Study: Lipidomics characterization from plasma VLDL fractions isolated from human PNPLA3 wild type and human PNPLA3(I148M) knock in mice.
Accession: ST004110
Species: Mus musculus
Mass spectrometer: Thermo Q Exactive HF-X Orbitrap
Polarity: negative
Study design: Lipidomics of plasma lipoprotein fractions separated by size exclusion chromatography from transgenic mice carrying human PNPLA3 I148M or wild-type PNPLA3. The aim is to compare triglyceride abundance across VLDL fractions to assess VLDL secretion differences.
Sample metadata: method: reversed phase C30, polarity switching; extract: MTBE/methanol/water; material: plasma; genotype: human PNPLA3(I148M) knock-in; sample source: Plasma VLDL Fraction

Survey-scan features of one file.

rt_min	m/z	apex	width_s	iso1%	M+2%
21.28	472.912	7.5e4	12	-	-
21.28	490.859	7.5e4	14	-	-
21.28	504.879	6.9e4	14	-	-
21.28	321.944	6.7e4	7	-	-
21.28	345.983	6.7e4	5	-	-
21.29	514.922	1.3e5	28	-	-
21.29	346.872	1.2e5	5	-	-
21.29	492.856	1.1e5	13	-	-
21.29	225.897	1.1e5	53	-	-
21.29	456.898	9.0e4	15	-	-
21.29	570.518	8.9e4	7	-	-
21.29	534.867	7.9e4	4	-	-
21.29	279.010	7.8e4	7	-	-
21.29	595.568	7.5e4	7	-	-
21.29	470.913	6.9e4	7	-	-
21.29	468.898	5.7e4	11	-	-
21.31	593.589	1.5e5	64	-	-
21.31	482.958	1.5e5	26	-	-
21.31	384.084	1.2e5	17	-	-
21.31	421.943	9.6e4	11	-	-
21.31	548.883	9.0e4	8	-	-
21.31	556.871	8.9e4	17	-	-
21.31	385.135	6.3e4	5	-	-
21.32	301.525	6.5e4	9	-	-
21.34	247.796	1.0e5	37	-	-
21.34	276.104	7.8e4	25	-	-
21.35	427.156	6.8e4	20	-	-
21.35	594.592	6.7e4	25	-	-
21.37	737.582	9.7e4	65	-	-
21.37	743.596	7.3e4	4	-	-
21.38	212.911	8.7e4	11	-	-
21.38	608.846	8.4e4	5	-	-
21.38	313.164	5.4e4	11	-	-
21.38	323.036	5.1e4	10	-	-
21.40	375.164	8.1e4	12	-	-
21.40	552.943	7.8e4	6	-	-
21.40	290.111	7.1e4	13	-	-
21.40	390.871	4.6e4	7	-	-
21.41	286.116	5.7e4	7	-	-
21.43	570.890	1.4e5	47	-	-
21.43	227.028	1.3e5	95	-	-
21.44	838.948	1.6e5	13	-	-
21.44	249.023	1.2e5	17	-	-
21.44	604.851	8.6e4	21	-	-
21.46	696.659	7.5e4	13	-	-
21.46	248.928	6.8e4	8	-	-
21.47	208.049	6.2e4	4	-	-
21.49	467.948	1.1e5	55	-	-
21.49	550.945	4.5e4	9	-	-
21.50	586.903	1.1e5	60	-	-
21.50	427.156	6.9e4	7	-	-
21.50	417.175	4.9e4	9	-	-
21.52	606.849	1.1e5	87	-	-
21.52	539.505	6.5e4	12	-	-
21.53	567.537	7.2e4	16	-	-
21.55	247.983	6.7e4	6	-	-
21.55	325.034	6.4e4	7	-	-
21.55	264.095	6.1e4	7	-	-
21.55	301.526	6.1e4	6	-	-
21.56	371.169	8.6e4	8	-	-
21.56	618.867	8.0e4	21	-	-
21.58	314.109	9.2e4	41	-	-
21.58	344.091	8.0e4	9	-	-
21.58	361.148	7.4e4	21	-	-
21.58	497.440	5.5e4	6	-	-
21.59	224.810	1.6e5	30	-	-
21.59	482.958	1.1e5	127	-	-
21.59	751.718	8.2e4	12	-	-
21.59	535.935	6.9e4	10	-	-
21.59	369.153	6.8e4	11	-	-
21.59	793.630	6.7e4	6	-	-
21.59	608.846	6.5e4	8	-	-
21.60	249.117	9.6e4	24	-	-
21.62	204.970	7.2e4	11	-	-
21.62	572.822	7.1e4	5	-	-
21.62	727.650	7.0e4	10	-	-
21.62	435.894	5.4e4	8	-	-
21.63	594.963	1.1e5	84	-	-
21.63	421.942	8.8e4	14	-	-
21.63	471.147	8.7e4	7	-	-
21.63	511.474	7.9e4	15	-	-
21.63	586.838	7.5e4	10	-	-
21.63	239.129	6.1e4	8	-	-
21.65	248.730	1.1e5	4	-	-
21.65	300.976	9.5e4	6	-	-
21.66	521.914	1.5e5	34	53	-
21.66	317.966	1.1e5	10	-	-
21.66	304.127	1.1e5	12	-	-
21.66	595.568	9.6e4	30	-	-
21.66	508.894	8.5e4	29	-	-
21.66	574.885	8.5e4	24	-	-
21.66	362.941	8.2e4	6	-	-
21.66	702.588	8.2e4	17	-	-
21.66	485.162	7.7e4	19	-	-
21.66	539.505	5.3e4	4	-	-
21.68	262.989	9.2e4	11	-	-
21.68	542.855	8.7e4	12	-	-
21.68	466.945	8.5e4	22	-	-
21.68	651.631	8.5e4	19	-	-
21.68	308.916	7.0e4	11	-	-
